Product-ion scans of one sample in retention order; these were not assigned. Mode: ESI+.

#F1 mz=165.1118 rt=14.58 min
# m/z	intensità (%)
83.056	3.52
107.055	25.29
121.083	3.13
124.085	7.04
125.080	4.69
133.037	3.39
148.086	52.15
165.110	100.00

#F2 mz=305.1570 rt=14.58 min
# m/z	intensità (%)
91.055	8.29
212.241	9.51
213.267	5.61
235.126	4.39
303.138	8.05
303.159	5.85
305.159	100.00

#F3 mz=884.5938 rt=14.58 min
# m/z	intensità (%)
87.042	7.43
89.056	14.54
121.061	4.77
133.083	18.09
135.077	4.22
147.077	4.88
163.108	5.55
177.112	5.66
179.122	3.78
221.138	5.55
226.952	15.21
233.193	14.65
234.200	5.11
277.219	14.76
321.237	4.55
608.875	4.11
867.568	9.66
884.597	100.00

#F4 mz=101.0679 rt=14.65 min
# m/z	intensità (%)
75.920	32.15
79.991	29.76
84.991	38.09
98.003	100.00
101.066	78.56

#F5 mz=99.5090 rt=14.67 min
# m/z	intensità (%)
74.931	10.59
87.999	57.96
97.005	100.00
98.003	32.08

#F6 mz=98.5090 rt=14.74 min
# m/z	intensità (%)
86.003	5.08
87.000	50.10
88.000	3.97
90.947	7.51
95.010	4.64
96.007	100.00
96.028	4.64
97.004	11.48

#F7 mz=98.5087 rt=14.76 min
# m/z	intensità (%)
78.997	18.02
80.012	24.84
87.000	100.00
87.998	18.63
90.945	14.28
92.940	11.80
96.008	84.47
97.006	41.63

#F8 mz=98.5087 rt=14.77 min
# m/z	intensità (%)
77.995	22.91
86.004	11.25
87.000	100.00
88.000	8.75
90.948	14.59
96.005	49.17
96.104	6.25

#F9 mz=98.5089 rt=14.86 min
# m/z	intensità (%)
77.994	19.31
87.001	100.00
90.945	13.09
96.007	55.76
97.006	9.03

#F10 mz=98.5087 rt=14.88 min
# m/z	intensità (%)
87.000	73.68
87.117	6.43
96.007	100.00
97.004	5.85

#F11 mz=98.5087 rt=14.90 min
# m/z	intensità (%)
77.995	4.23
87.000	100.00
90.944	9.74
95.009	4.23
96.006	90.43

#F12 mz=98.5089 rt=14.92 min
# m/z	intensità (%)
82.059	5.49
82.990	5.10
86.002	10.39
87.002	93.70
88.000	4.90
90.946	4.32
96.007	100.00

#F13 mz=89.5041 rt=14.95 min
# m/z	intensità (%)
77.998	4.42
86.004	9.85
87.000	100.00

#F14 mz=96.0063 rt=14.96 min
# m/z	intensità (%)
77.994	13.71
87.001	100.00
88.002	7.98
96.006	57.42

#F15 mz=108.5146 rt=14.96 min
# m/z	intensità (%)
77.995	8.31
81.932	7.64
87.001	100.00
88.953	12.95
90.950	9.64
96.006	47.85

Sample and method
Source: Citrus sinensis
MS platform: maXis 4G
Extract: ethanol (100%)
Material: leaf
Dataset: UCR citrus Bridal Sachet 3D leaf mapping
